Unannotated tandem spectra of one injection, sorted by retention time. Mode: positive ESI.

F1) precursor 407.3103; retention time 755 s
[107.0863,11%]
[123.1153,10%]
[125.0923,6%]
[129.9692,6%]
[138.0706,7%]
[155.1028,6%]
[163.0401,6%]
[163.1455,9%]
[169.0308,6%]
[174.9967,6%]
[175.1479,7%]
[179.0669,7%]
[194.9655,7%]
[212.1505,6%]
[215.1752,6%]
[222.1263,6%]
[242.2793,7%]
[264.9224,7%]
[307.2651,7%]
[314.1790,6%]
[339.1896,6%]
[343.2231,6%]
[357.2363,7%]
[360.3210,21%]
[361.3280,19%]
[371.3549,6%]
[405.2924,84%]
[407.3086,100%]

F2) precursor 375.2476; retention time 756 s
[93.0763,8%]
[94.0377,9%]
[107.0842,12%]
[109.1041,8%]
[110.1051,8%]
[111.0792,9%]
[121.0980,8%]
[126.8361,9%]
[133.0602,13%]
[145.0636,8%]
[147.0309,8%]
[181.0192,8%]
[181.1262,8%]
[182.0101,8%]
[187.1546,8%]
[201.0009,8%]
[208.1567,10%]
[255.1116,11%]
[279.2635,100%]
[280.2679,39%]
[297.2760,78%]
[298.2797,12%]
[336.1831,10%]
[339.1799,8%]
[349.1743,8%]
[351.1966,14%]
[354.1936,20%]
[375.2455,34%]

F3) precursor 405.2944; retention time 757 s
[103.0509,4%]
[104.0562,2%]
[105.0664,3%]
[107.0854,4%]
[108.0911,5%]
[117.0698,3%]
[123.0920,2%]
[125.0215,3%]
[135.1202,3%]
[136.1156,3%]
[137.0595,5%]
[151.1520,3%]
[175.1461,2%]
[203.1823,2%]
[215.0147,2%]
[230.1608,2%]
[257.1538,2%]
[273.8317,2%]
[316.8590,2%]
[325.1067,2%]
[355.8871,2%]
[357.3134,2%]
[360.3224,14%]
[361.3155,3%]
[364.0936,2%]
[368.8806,3%]
[403.2809,10%]
[405.2933,100%]

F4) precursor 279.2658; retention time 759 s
[83.8713,6%]
[93.0687,6%]
[99.0430,6%]
[109.1146,6%]
[119.1111,6%]
[121.0273,15%]
[121.0497,6%]
[123.0370,6%]
[123.0833,6%]
[133.0982,9%]
[134.0945,8%]
[135.1180,7%]
[135.9835,7%]
[138.0917,6%]
[148.9766,6%]
[148.9933,6%]
[149.0210,100%]
[149.1315,10%]
[150.0217,17%]
[151.0250,7%]
[155.0850,6%]
[159.1161,6%]
[198.1396,7%]
[209.1373,6%]
[211.9711,7%]
[214.0861,6%]
[265.1004,6%]
[267.2050,6%]

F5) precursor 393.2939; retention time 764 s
[121.0966,9%]
[133.0973,10%]
[149.0206,21%]
[149.0407,9%]
[149.1319,14%]
[151.0685,9%]
[159.1109,12%]
[163.1125,8%]
[165.1676,10%]
[167.0326,9%]
[170.9915,8%]
[174.9933,11%]
[175.1440,15%]
[184.0755,13%]
[189.1313,9%]
[189.1606,10%]
[213.1577,9%]
[255.0926,9%]
[255.2514,9%]
[281.0506,9%]
[291.2730,11%]
[295.9885,9%]
[305.2433,14%]
[337.2769,11%]
[349.2401,10%]
[350.1814,10%]
[379.3033,12%]
[393.2932,100%]

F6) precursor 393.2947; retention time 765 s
[95.0850,13%]
[124.1042,13%]
[131.0792,12%]
[135.1193,13%]
[137.1240,11%]
[139.1612,11%]
[141.0033,14%]
[153.0907,16%]
[157.1001,11%]
[172.9928,11%]
[175.1440,14%]
[184.9841,11%]
[187.1383,11%]
[193.1214,12%]
[201.1532,11%]
[202.1298,11%]
[203.1780,16%]
[245.2244,12%]
[254.0904,11%]
[299.1156,11%]
[305.2385,13%]
[306.2507,11%]
[313.2182,12%]
[337.2748,12%]
[349.1992,11%]
[349.2338,17%]
[355.2501,12%]
[393.2938,100%]

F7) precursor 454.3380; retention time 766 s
[105.0665,3%]
[135.0764,3%]
[144.0789,2%]
[145.1024,2%]
[151.0735,3%]
[156.0767,2%]
[159.0433,2%]
[165.0939,3%]
[172.0477,13%]
[185.0963,3%]
[190.0544,2%]
[191.0142,2%]
[191.1011,3%]
[208.0490,2%]
[213.0851,5%]
[214.0953,2%]
[224.0531,2%]
[231.1359,2%]
[242.8179,2%]
[259.2458,3%]
[304.8460,2%]
[305.2788,13%]
[306.2804,4%]
[308.0473,2%]
[451.4080,12%]
[452.0764,2%]
[452.4118,6%]
[454.3372,100%]

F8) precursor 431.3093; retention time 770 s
[107.0477,3%]
[123.0774,5%]
[135.0797,5%]
[135.1139,2%]
[137.1368,2%]
[138.0669,2%]
[149.0920,3%]
[150.0659,28%]
[151.0733,100%]
[152.0791,22%]
[159.1159,2%]
[163.0758,4%]
[164.0801,5%]
[165.0900,4%]
[175.0722,5%]
[176.1105,2%]
[177.0895,10%]
[178.0928,3%]
[189.0874,7%]
[191.1045,32%]
[192.1087,4%]
[203.1056,5%]
[205.1187,6%]
[218.1306,2%]
[231.1335,3%]
[414.3452,57%]
[415.3504,14%]
[431.3099,14%]

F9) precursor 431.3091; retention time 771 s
[107.0484,3%]
[109.0644,3%]
[122.0705,13%]
[123.0784,9%]
[123.1162,6%]
[137.0581,3%]
[150.0662,15%]
[151.0737,100%]
[152.0791,22%]
[164.0820,3%]
[165.0913,6%]
[175.0744,5%]
[176.0760,3%]
[177.0884,11%]
[189.0894,4%]
[190.0946,4%]
[191.1049,33%]
[192.1079,5%]
[202.1163,4%]
[205.1205,10%]
[215.1276,3%]
[216.1356,7%]
[231.1458,3%]
[414.3444,55%]
[414.4181,3%]
[415.3482,17%]
[417.2569,3%]
[431.3079,12%]

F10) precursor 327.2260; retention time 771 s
[91.0508,10%]
[115.9626,9%]
[119.0844,21%]
[121.0998,11%]
[140.0088,9%]
[145.1113,10%]
[162.0225,9%]
[165.1188,9%]
[166.8836,9%]
[174.0905,9%]
[176.9821,9%]
[192.8726,11%]
[198.1253,9%]
[201.1163,9%]
[220.8778,9%]
[226.9872,9%]
[230.8547,13%]
[232.9555,9%]
[238.8742,10%]
[240.8840,12%]
[243.8824,14%]
[244.1048,9%]
[261.8973,9%]
[281.1924,10%]
[283.2092,9%]
[302.0548,10%]
[325.2191,15%]
[327.2262,100%]

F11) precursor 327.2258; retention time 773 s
[52.0375,7%]
[105.0684,7%]
[107.0848,11%]
[109.0997,7%]
[117.9628,7%]
[118.9678,9%]
[124.9937,7%]
[147.1152,9%]
[148.0831,8%]
[163.1402,7%]
[171.1213,7%]
[185.1394,7%]
[192.8710,7%]
[215.8798,8%]
[217.9069,7%]
[218.8839,7%]
[228.8931,21%]
[229.0703,7%]
[229.1064,7%]
[233.8984,8%]
[238.8818,8%]
[243.1740,8%]
[247.2328,8%]
[261.8897,10%]
[269.9313,7%]
[271.1475,7%]
[325.1979,17%]
[327.2256,100%]

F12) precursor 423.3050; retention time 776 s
[97.0991,33%]
[130.9974,42%]
[140.0011,45%]
[144.0783,66%]
[144.9796,35%]
[145.0133,37%]
[155.0393,43%]
[157.0126,35%]
[167.0323,37%]
[170.9922,36%]
[181.0504,51%]
[182.9888,32%]
[183.0419,37%]
[185.0059,38%]
[189.0070,31%]
[195.0652,31%]
[199.0209,48%]
[203.0225,65%]
[205.0132,30%]
[211.0269,39%]
[212.0298,42%]
[213.0225,38%]
[225.0377,54%]
[227.0572,31%]
[229.0342,89%]
[239.0519,40%]
[421.3071,39%]
[423.3033,100%]

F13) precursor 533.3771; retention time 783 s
[202.1436,2%]
[291.2610,2%]
[306.2737,2%]
[389.2973,10%]
[407.2424,3%]
[407.3091,100%]
[408.3125,35%]
[409.3149,5%]
[417.3203,3%]
[515.3631,2%]
[530.4003,3%]
[531.2440,2%]
[531.3613,3%]
[533.3760,23%]

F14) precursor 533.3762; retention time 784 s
[389.2974,4%]
[407.3092,100%]
[408.3127,26%]
[409.3143,4%]
[533.3738,23%]

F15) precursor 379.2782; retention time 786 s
[98.9730,19%]
[113.0549,13%]
[121.1054,13%]
[127.0017,13%]
[133.1104,13%]
[140.9920,13%]
[146.9705,14%]
[151.1127,13%]
[153.0238,17%]
[167.0313,20%]
[170.9945,14%]
[173.1292,13%]
[174.9885,29%]
[178.0599,15%]
[181.0511,25%]
[184.9868,21%]
[185.0097,35%]
[192.0205,13%]
[226.0447,13%]
[257.1504,15%]
[259.0856,13%]
[266.1529,13%]
[285.0083,13%]
[298.1807,13%]
[302.1376,15%]
[319.2583,26%]
[333.9029,18%]
[379.2769,100%]

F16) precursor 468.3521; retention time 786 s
[95.0813,4%]
[124.1195,3%]
[133.1104,4%]
[137.1307,4%]
[138.0611,3%]
[143.0926,4%]
[145.0514,3%]
[148.0714,6%]
[160.9867,4%]
[162.0958,4%]
[165.0886,7%]
[166.0870,5%]
[186.0631,19%]
[187.0673,4%]
[191.0008,4%]
[192.0002,3%]
[211.0717,4%]
[245.7597,5%]
[251.2652,4%]
[305.0538,3%]
[305.2795,14%]
[336.9609,4%]
[339.1684,5%]
[341.2913,4%]
[361.2715,5%]
[385.1551,4%]
[466.5280,6%]
[468.3519,100%]

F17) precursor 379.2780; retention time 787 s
[96.9550,14%]
[99.0289,12%]
[119.0840,12%]
[126.0339,12%]
[128.9964,12%]
[133.0967,13%]
[135.1201,13%]
[138.0774,12%]
[139.0531,12%]
[141.0142,12%]
[145.0984,23%]
[162.9752,12%]
[166.0678,12%]
[174.9845,30%]
[189.0081,34%]
[191.0302,12%]
[203.0178,12%]
[209.0780,12%]
[209.1585,12%]
[214.2574,12%]
[229.1484,12%]
[231.0631,13%]
[244.1792,12%]
[319.2636,17%]
[320.2788,14%]
[339.1940,12%]
[362.0971,12%]
[379.2772,100%]

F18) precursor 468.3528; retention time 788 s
[50.0564,4%]
[110.0882,4%]
[117.0912,6%]
[139.0344,5%]
[140.1170,5%]
[149.1327,7%]
[156.0293,4%]
[165.0856,5%]
[175.0359,4%]
[175.1426,4%]
[176.0182,4%]
[181.0575,4%]
[186.0638,21%]
[187.0360,8%]
[187.0663,6%]
[188.0418,5%]
[204.0751,4%]
[224.0766,5%]
[236.1243,4%]
[292.9420,4%]
[305.2814,21%]
[324.3899,5%]
[339.1566,4%]
[362.2711,5%]
[377.3463,4%]
[410.4416,7%]
[465.3123,4%]
[468.3529,100%]

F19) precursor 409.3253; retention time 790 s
[95.0872,9%]
[107.0850,9%]
[113.0698,8%]
[131.1001,10%]
[135.1201,8%]
[145.0962,8%]
[149.1294,13%]
[151.0737,9%]
[159.1134,8%]
[171.1187,12%]
[201.1665,8%]
[205.1847,8%]
[213.1655,12%]
[225.0567,10%]
[235.2365,9%]
[237.1703,8%]
[264.2626,11%]
[265.2685,9%]
[271.1967,9%]
[273.2497,9%]
[306.1764,8%]
[308.2878,13%]
[313.0210,8%]
[324.8020,9%]
[331.1556,10%]
[380.2791,9%]
[407.3012,15%]
[409.3252,100%]

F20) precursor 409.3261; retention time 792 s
[49.0505,4%]
[98.0603,5%]
[105.0890,4%]
[108.0954,5%]
[109.1009,7%]
[111.1149,4%]
[113.0953,4%]
[119.0830,4%]
[135.1203,6%]
[141.0718,4%]
[145.1020,6%]
[161.1291,10%]
[165.0221,4%]
[173.1348,5%]
[177.0856,7%]
[177.1305,7%]
[196.0996,4%]
[204.0278,5%]
[208.0594,4%]
[241.1916,4%]
[253.1872,4%]
[267.1263,4%]
[308.2884,5%]
[333.1558,4%]
[337.3303,4%]
[368.2666,4%]
[407.3103,12%]
[409.3250,100%]

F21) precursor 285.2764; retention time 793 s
[54.9627,34%]
[103.0561,41%]
[105.0645,32%]
[107.0836,56%]
[109.1012,46%]
[117.0699,40%]
[119.0857,68%]
[129.0689,36%]
[133.0990,100%]
[135.0800,73%]
[139.1285,35%]
[143.0460,40%]
[143.0858,53%]
[145.1014,32%]
[149.0981,73%]
[159.1195,36%]
[163.1086,43%]
[167.0378,31%]
[173.1334,47%]
[182.1175,34%]
[185.1313,47%]
[187.1085,36%]
[197.1212,30%]
[210.8816,32%]
[211.1443,42%]
[228.8976,47%]
[229.1544,36%]
[243.0443,42%]

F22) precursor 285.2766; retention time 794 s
[95.0830,58%]
[107.0851,64%]
[117.0712,66%]
[119.0829,45%]
[121.0995,61%]
[123.1171,58%]
[124.0822,42%]
[133.1032,58%]
[135.0790,100%]
[147.0793,44%]
[147.1134,60%]
[157.0984,91%]
[171.1133,49%]
[173.1326,46%]
[175.1484,51%]
[177.1305,72%]
[183.0791,56%]
[185.0908,49%]
[185.1309,66%]
[201.0913,40%]
[201.1290,66%]
[203.1432,48%]
[213.1582,50%]
[217.1528,45%]
[226.1727,48%]
[240.8706,44%]
[243.2074,44%]
[269.2239,47%]

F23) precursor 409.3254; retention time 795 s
[49.9862,7%]
[109.0979,11%]
[121.1021,14%]
[125.0227,7%]
[126.0363,14%]
[137.0333,8%]
[142.1244,7%]
[145.0842,7%]
[146.1207,11%]
[158.9933,7%]
[173.0929,7%]
[173.1311,12%]
[175.1060,7%]
[179.1032,10%]
[189.0907,9%]
[197.1253,10%]
[199.1454,7%]
[232.2101,7%]
[264.2791,14%]
[271.2058,9%]
[281.1361,7%]
[289.6958,8%]
[325.2754,8%]
[355.2277,8%]
[367.3059,9%]
[380.3498,8%]
[407.3123,66%]
[409.3246,100%]

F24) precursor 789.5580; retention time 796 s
[107.0880,1%]
[149.1330,1%]
[180.0312,1%]
[182.0504,1%]
[184.0724,2%]
[195.0655,1%]
[195.1404,1%]
[196.0745,1%]
[207.0999,1%]
[341.9973,1%]
[351.1821,1%]
[357.2760,3%]
[358.2795,3%]
[359.2857,2%]
[381.1822,1%]
[383.2019,1%]
[397.2668,6%]
[398.2731,1%]
[403.2855,1%]
[407.3188,1%]
[415.2763,5%]
[416.2751,2%]
[429.1717,1%]
[433.2832,1%]
[509.0069,1%]
[787.5408,4%]
[787.6722,1%]
[789.5582,100%]

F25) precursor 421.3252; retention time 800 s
[109.0999,17%]
[119.0829,14%]
[121.0641,23%]
[123.1176,17%]
[137.0579,36%]
[150.0644,24%]
[153.0199,18%]
[158.9940,36%]
[164.9990,18%]
[165.0878,16%]
[167.0331,19%]
[170.9931,21%]
[173.0095,32%]
[174.9879,36%]
[177.0045,15%]
[177.0889,52%]
[178.0922,55%]
[181.0492,21%]
[185.0076,17%]
[189.0046,36%]
[198.9997,25%]
[199.0264,34%]
[203.0211,21%]
[213.0406,20%]
[223.0992,14%]
[341.1981,15%]
[359.2057,17%]
[421.3230,100%]

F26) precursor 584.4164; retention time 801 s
[119.0852,21%]
[131.0814,14%]
[135.1129,12%]
[143.0822,17%]
[145.1009,35%]
[147.1141,13%]
[157.0984,22%]
[159.1140,22%]
[160.0872,57%]
[169.0969,15%]
[173.1309,22%]
[175.1435,19%]
[181.1166,13%]
[185.1275,14%]
[197.1302,26%]
[199.1451,14%]
[203.1399,13%]
[209.1321,12%]
[211.1448,14%]
[219.1712,14%]
[221.1532,15%]
[223.1456,15%]
[286.1269,30%]
[286.1889,21%]
[299.1368,100%]
[300.1384,42%]
[301.1508,25%]
[365.2462,15%]

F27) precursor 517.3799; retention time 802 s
[135.1127,2%]
[149.0187,3%]
[153.0912,3%]
[160.0772,6%]
[165.0840,2%]
[173.1346,3%]
[234.1798,3%]
[236.1001,3%]
[236.1520,3%]
[240.2567,2%]
[259.2394,3%]
[262.2244,2%]
[266.2879,2%]
[266.7338,2%]
[274.0981,3%]
[312.2021,2%]
[341.0088,4%]
[345.1212,3%]
[399.1880,3%]
[473.4418,2%]
[480.3175,3%]
[485.5024,2%]
[497.2713,2%]
[499.3790,5%]
[503.0058,3%]
[514.4998,6%]
[515.3621,4%]
[517.3809,100%]

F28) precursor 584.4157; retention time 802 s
[107.0838,12%]
[113.0940,14%]
[131.0831,13%]
[143.0843,17%]
[145.0991,21%]
[155.0781,12%]
[157.0999,23%]
[159.0809,12%]
[159.1152,14%]
[160.0860,61%]
[169.0984,14%]
[173.1277,14%]
[175.1499,17%]
[181.1134,12%]
[183.1157,19%]
[197.1274,28%]
[209.1300,13%]
[221.1502,18%]
[223.1459,14%]
[235.1473,14%]
[286.1285,17%]
[286.1859,15%]
[299.1354,100%]
[299.2002,15%]
[300.1393,16%]
[300.2095,12%]
[301.1517,18%]
[419.3387,12%]

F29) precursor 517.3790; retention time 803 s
[109.0231,3%]
[120.0762,3%]
[136.0761,4%]
[147.0405,4%]
[157.0416,4%]
[160.0740,6%]
[161.0272,4%]
[165.0825,3%]
[177.1620,4%]
[198.1368,4%]
[211.0949,3%]
[211.1412,3%]
[232.1281,4%]
[258.2546,4%]
[266.2812,4%]
[293.2485,4%]
[331.2135,3%]
[374.2600,3%]
[375.2735,5%]
[433.2576,3%]
[455.3346,7%]
[473.3630,5%]
[473.4260,5%]
[491.2129,3%]
[501.5243,4%]
[514.4995,4%]
[515.3600,9%]
[517.3798,100%]

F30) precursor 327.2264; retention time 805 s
[93.0705,9%]
[101.0609,11%]
[103.0792,9%]
[107.0819,9%]
[111.0770,10%]
[116.9703,15%]
[130.1142,9%]
[142.0792,10%]
[149.1355,11%]
[158.1520,10%]
[194.8665,9%]
[195.1208,10%]
[207.1187,13%]
[210.8795,19%]
[228.8913,13%]
[229.1125,10%]
[230.1447,9%]
[230.8880,9%]
[233.9003,13%]
[235.8926,15%]
[245.8760,14%]
[256.2591,9%]
[257.2827,9%]
[261.8954,18%]
[284.2912,18%]
[285.2986,12%]
[325.2104,12%]
[327.2258,100%]

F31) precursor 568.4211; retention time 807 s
[105.0687,36%]
[119.0833,98%]
[131.0839,50%]
[133.1004,54%]
[135.1157,73%]
[143.0833,60%]
[144.0907,36%]
[145.1004,94%]
[147.1149,92%]
[151.1100,39%]
[157.0999,97%]
[158.1048,44%]
[159.1143,100%]
[171.1145,76%]
[172.1196,43%]
[173.1311,78%]
[175.1464,47%]
[183.1157,43%]
[185.1312,43%]
[187.1444,39%]
[195.1161,54%]
[197.1309,90%]
[199.1428,37%]
[209.1311,64%]
[211.1469,82%]
[239.1769,41%]
[338.2558,94%]
[568.4202,57%]

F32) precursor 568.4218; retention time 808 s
[105.0697,33%]
[119.0841,73%]
[131.0840,37%]
[133.1001,82%]
[143.0851,46%]
[145.1004,100%]
[157.0999,66%]
[159.1148,74%]
[169.1007,33%]
[171.1160,50%]
[173.1301,62%]
[175.1448,38%]
[183.1148,44%]
[185.1301,34%]
[187.1447,42%]
[195.1141,33%]
[196.1253,33%]
[197.1301,57%]
[198.1384,37%]
[199.1455,39%]
[209.1305,49%]
[211.1439,45%]
[223.1433,39%]
[237.1612,48%]
[338.2563,45%]
[430.3156,34%]
[476.3635,35%]
[568.4210,34%]

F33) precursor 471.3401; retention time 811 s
[95.0852,8%]
[101.0669,6%]
[109.0998,6%]
[133.0279,6%]
[143.0879,7%]
[149.1327,6%]
[154.1307,8%]
[160.0751,8%]
[160.1128,7%]
[186.8798,7%]
[189.0108,6%]
[194.1639,6%]
[205.1305,7%]
[208.1077,7%]
[217.0831,6%]
[246.1962,6%]
[254.1312,7%]
[277.2133,6%]
[280.1833,6%]
[300.9503,6%]
[305.1580,7%]
[324.9846,6%]
[361.1937,6%]
[404.3634,6%]
[425.2966,6%]
[468.5481,6%]
[469.3193,9%]
[471.3383,100%]

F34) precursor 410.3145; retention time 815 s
[107.0855,15%]
[109.0980,14%]
[117.0417,9%]
[119.0812,8%]
[123.0810,8%]
[131.0852,12%]
[135.1136,9%]
[147.1204,8%]
[150.0653,27%]
[151.0741,100%]
[152.0786,15%]
[159.1185,9%]
[165.0912,12%]
[177.0924,11%]
[178.0914,18%]
[184.0700,12%]
[189.0911,12%]
[190.0900,10%]
[191.1033,36%]
[203.1075,11%]
[205.1865,8%]
[206.1293,10%]
[217.1200,31%]
[247.2673,8%]
[265.2633,14%]
[269.1547,8%]
[301.1354,13%]
[365.3690,8%]

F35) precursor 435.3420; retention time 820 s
[125.9668,29%]
[126.0896,19%]
[149.0221,40%]
[151.0704,33%]
[152.0794,31%]
[163.1074,20%]
[164.0801,72%]
[165.0851,45%]
[169.0237,21%]
[174.0988,19%]
[175.0710,22%]
[189.0908,30%]
[191.1050,100%]
[192.1103,57%]
[203.1048,36%]
[217.1159,25%]
[227.1075,23%]
[284.1005,20%]
[307.2005,19%]
[331.1653,28%]
[332.1725,20%]
[349.1807,23%]
[351.1962,67%]
[352.1978,51%]
[432.1669,18%]
[433.1683,25%]
[433.3111,19%]
[435.3438,70%]

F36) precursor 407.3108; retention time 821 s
[91.0574,2%]
[108.0872,2%]
[119.0844,2%]
[120.0438,2%]
[121.0761,2%]
[121.1019,4%]
[122.9711,2%]
[125.9635,2%]
[137.1382,2%]
[151.0740,2%]
[163.1465,2%]
[181.0517,3%]
[189.0925,4%]
[191.1760,3%]
[193.0333,2%]
[194.0260,2%]
[201.1565,2%]
[217.1101,2%]
[235.0877,2%]
[237.0484,2%]
[273.1847,2%]
[281.1151,2%]
[291.2295,3%]
[319.2588,12%]
[320.2586,4%]
[323.1655,2%]
[347.3672,2%]
[407.3102,100%]

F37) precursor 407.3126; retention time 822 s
[50.9735,1%]
[107.0873,1%]
[109.0607,1%]
[109.1043,2%]
[111.0417,2%]
[119.0874,2%]
[120.0822,1%]
[123.0802,2%]
[123.1155,1%]
[125.0940,2%]
[149.0215,1%]
[151.0718,3%]
[161.0478,1%]
[184.9831,1%]
[189.0900,3%]
[194.1340,1%]
[201.1608,1%]
[203.1851,1%]
[205.1254,1%]
[214.1679,1%]
[252.1774,1%]
[258.1307,1%]
[271.0533,1%]
[319.2590,15%]
[320.2570,3%]
[323.1463,1%]
[405.3123,2%]
[407.3108,100%]

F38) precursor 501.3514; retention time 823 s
[110.0010,5%]
[150.0254,5%]
[152.0898,6%]
[155.1075,5%]
[157.0993,5%]
[165.0915,9%]
[185.1291,5%]
[196.2028,9%]
[208.2028,24%]
[209.2043,11%]
[215.1435,6%]
[224.1011,5%]
[230.2457,5%]
[357.2746,13%]
[375.2835,96%]
[376.2881,21%]
[377.2868,8%]
[397.3485,5%]
[403.3134,6%]
[441.3258,9%]
[455.4010,6%]
[457.3762,8%]
[458.4347,6%]
[483.3351,9%]
[484.3665,5%]
[499.3650,11%]
[499.4128,5%]
[501.3511,100%]

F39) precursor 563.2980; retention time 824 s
[121.1001,2%]
[199.1435,2%]
[264.2642,7%]
[280.2613,5%]
[281.2682,2%]
[298.2709,2%]
[405.2220,3%]
[434.2061,2%]
[434.2481,2%]
[435.2486,6%]
[436.2468,3%]
[447.2151,7%]
[448.2253,3%]
[449.2112,2%]
[461.2329,6%]
[462.2349,2%]
[463.2389,2%]
[517.2491,4%]
[518.2501,2%]
[534.2617,3%]
[535.3011,10%]
[536.2734,5%]
[536.2998,6%]
[537.2966,2%]
[548.2663,2%]
[561.3900,2%]
[561.5327,2%]
[563.2977,100%]

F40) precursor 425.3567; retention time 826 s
[97.0650,7%]
[107.0828,5%]
[109.0648,5%]
[109.1033,7%]
[123.1169,6%]
[130.0895,4%]
[131.0821,6%]
[135.1153,9%]
[136.0871,5%]
[137.0562,5%]
[147.1150,9%]
[149.0926,6%]
[163.1453,4%]
[164.0780,6%]
[165.0897,69%]
[166.0927,12%]
[176.1479,4%]
[177.0873,5%]
[177.1653,5%]
[179.1072,4%]
[191.1072,5%]
[191.1796,5%]
[203.1049,14%]
[205.1218,10%]
[217.1169,4%]
[255.2063,5%]
[409.3521,4%]
[425.3568,100%]

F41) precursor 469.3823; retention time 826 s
[114.9654,4%]
[121.0585,4%]
[126.0205,4%]
[137.0985,5%]
[151.1644,4%]
[159.0861,4%]
[160.0679,4%]
[168.1805,5%]
[173.1154,4%]
[175.1573,5%]
[187.1194,5%]
[197.1226,5%]
[201.0096,4%]
[208.2067,5%]
[210.2307,4%]
[215.1766,5%]
[227.1734,4%]
[238.1084,4%]
[242.2478,5%]
[250.2470,4%]
[256.2627,5%]
[271.2790,4%]
[301.2062,4%]
[318.2480,4%]
[424.2447,4%]
[425.4615,5%]
[426.7705,4%]
[469.3807,100%]

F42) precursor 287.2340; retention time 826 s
[98.9600,22%]
[109.1016,32%]
[115.9600,35%]
[119.0817,20%]
[121.1009,24%]
[133.0974,30%]
[143.0845,29%]
[145.1071,27%]
[159.1132,26%]
[165.1213,24%]
[185.1333,28%]
[187.1412,20%]
[194.8705,34%]
[197.1286,25%]
[210.8831,44%]
[215.8906,20%]
[216.1825,21%]
[217.1529,23%]
[217.8848,28%]
[222.8643,21%]
[227.1826,26%]
[228.8901,25%]
[233.8937,29%]
[235.8967,31%]
[238.8831,23%]
[258.8822,24%]
[285.2197,68%]
[287.2340,100%]

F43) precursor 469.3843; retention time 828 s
[88.9315,7%]
[98.0583,6%]
[109.1029,6%]
[123.1186,6%]
[126.0182,5%]
[127.1117,6%]
[131.0683,6%]
[144.0861,6%]
[156.9720,6%]
[157.0213,5%]
[169.0760,7%]
[178.0390,6%]
[178.1700,7%]
[200.1948,6%]
[205.0482,6%]
[219.1354,7%]
[226.2336,6%]
[229.2360,6%]
[242.2440,10%]
[246.0843,6%]
[295.1239,6%]
[363.9990,7%]
[434.4156,8%]
[435.4411,6%]
[452.4421,12%]
[466.5256,15%]
[467.5354,18%]
[469.3800,100%]

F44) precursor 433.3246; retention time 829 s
[111.0792,12%]
[121.0606,12%]
[131.1525,12%]
[133.0958,11%]
[139.0768,11%]
[155.0686,17%]
[156.0999,13%]
[163.1097,12%]
[165.0560,11%]
[166.0591,12%]
[169.0941,12%]
[177.9859,12%]
[178.9951,13%]
[179.1079,13%]
[189.0920,16%]
[213.1534,12%]
[272.2093,13%]
[284.0933,12%]
[299.1567,12%]
[317.2307,19%]
[317.2534,22%]
[364.2579,11%]
[387.0148,16%]
[416.3752,12%]
[430.4389,20%]
[431.1667,12%]
[431.3543,16%]
[433.3232,100%]

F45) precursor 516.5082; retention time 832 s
[93.0706,4%]
[112.0723,3%]
[139.1682,3%]
[151.0372,4%]
[152.1066,4%]
[157.0990,4%]
[165.0892,4%]
[190.9975,3%]
[201.0714,4%]
[203.1286,4%]
[207.1141,3%]
[233.0789,3%]
[255.2322,4%]
[266.2731,4%]
[267.2797,4%]
[294.1447,3%]
[347.1739,8%]
[364.3023,4%]
[391.2692,3%]
[423.7081,4%]
[472.4914,4%]
[485.2137,3%]
[494.6555,3%]
[501.0465,4%]
[513.4056,17%]
[514.4069,11%]
[514.4880,7%]
[516.5099,100%]

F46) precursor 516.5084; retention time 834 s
[104.0766,5%]
[147.1081,5%]
[163.1125,5%]
[165.0884,5%]
[179.0882,5%]
[185.1234,5%]
[186.1200,5%]
[203.0210,4%]
[203.0663,4%]
[203.1278,13%]
[210.1489,4%]
[251.0480,5%]
[294.2866,5%]
[351.2536,4%]
[357.2460,4%]
[376.7717,5%]
[416.3185,4%]
[431.3155,5%]
[431.7738,6%]
[439.7280,4%]
[456.2872,4%]
[467.2904,5%]
[470.3634,4%]
[484.6929,5%]
[499.4861,4%]
[513.4086,14%]
[514.4110,14%]
[516.5106,100%]

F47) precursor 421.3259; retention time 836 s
[107.0853,6%]
[121.1010,4%]
[125.0652,4%]
[128.0592,4%]
[135.1162,5%]
[137.1272,4%]
[145.0972,7%]
[149.0208,5%]
[149.0902,4%]
[149.1285,12%]
[165.0901,31%]
[174.9810,4%]
[177.0854,6%]
[177.1581,5%]
[185.1288,4%]
[189.1598,5%]
[190.1305,4%]
[191.1775,5%]
[202.0979,5%]
[203.1089,4%]
[203.1792,4%]
[231.1353,6%]
[309.2417,4%]
[319.2583,20%]
[319.3161,5%]
[367.0624,3%]
[382.0220,4%]
[421.3248,100%]

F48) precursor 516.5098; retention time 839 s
[108.0726,7%]
[144.0765,8%]
[157.1040,8%]
[159.1211,9%]
[191.1113,8%]
[194.0617,8%]
[205.0769,10%]
[225.0391,8%]
[232.1162,8%]
[241.0556,8%]
[245.1871,8%]
[249.1684,8%]
[250.2143,8%]
[283.2498,8%]
[302.2038,8%]
[311.3846,8%]
[317.2096,8%]
[321.0553,9%]
[335.3033,8%]
[347.1798,7%]
[362.9076,9%]
[443.5043,8%]
[506.5612,9%]
[511.2066,7%]
[512.4973,8%]
[513.4082,34%]
[514.4224,27%]
[516.5084,100%]

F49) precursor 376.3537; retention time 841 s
[95.0843,4%]
[99.0469,5%]
[112.0734,13%]
[132.9914,4%]
[138.1219,4%]
[140.1036,4%]
[142.0745,5%]
[144.8864,5%]
[157.0117,6%]
[161.1256,5%]
[166.1781,4%]
[168.1364,9%]
[175.0298,4%]
[181.0486,5%]
[186.1389,5%]
[193.0522,5%]
[193.1268,5%]
[194.1558,5%]
[211.1528,5%]
[218.1683,5%]
[238.1694,4%]
[250.2110,5%]
[251.1016,5%]
[268.1868,5%]
[305.0750,6%]
[334.3538,5%]
[359.3378,4%]
[376.3544,100%]

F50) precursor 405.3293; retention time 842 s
[97.0279,9%]
[100.1100,11%]
[110.0696,8%]
[130.0596,9%]
[139.0377,100%]
[140.0391,17%]
[143.9738,9%]
[145.1026,10%]
[149.0164,9%]
[171.0419,9%]
[183.1193,9%]
[186.0006,8%]
[187.1207,41%]
[188.1320,9%]
[190.0947,8%]
[193.0605,8%]
[199.1219,19%]
[203.0067,8%]
[220.0808,9%]
[223.1286,8%]
[242.1802,8%]
[256.1869,13%]
[307.2209,11%]
[326.1756,8%]
[327.1852,8%]
[403.1855,8%]
[403.3451,11%]
[405.3319,44%]

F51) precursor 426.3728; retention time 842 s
[95.0842,17%]
[105.0657,16%]
[109.1028,19%]
[111.1166,21%]
[119.0817,23%]
[121.0997,20%]
[123.1137,21%]
[135.1132,20%]
[137.1344,38%]
[149.0968,23%]
[149.1277,16%]
[159.1159,19%]
[162.1303,17%]
[165.0898,100%]
[173.1255,18%]
[175.1482,19%]
[189.1605,29%]
[201.1644,16%]
[203.1042,29%]
[204.1118,22%]
[205.1173,17%]
[206.1243,21%]
[219.1749,18%]
[229.1923,16%]
[232.2129,22%]
[243.2031,19%]
[245.2274,20%]
[337.2094,16%]

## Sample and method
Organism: Homo sapiens
Acquired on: maXis
Study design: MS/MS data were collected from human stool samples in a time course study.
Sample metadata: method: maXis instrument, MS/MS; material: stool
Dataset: Human Stool Study from Human Stool
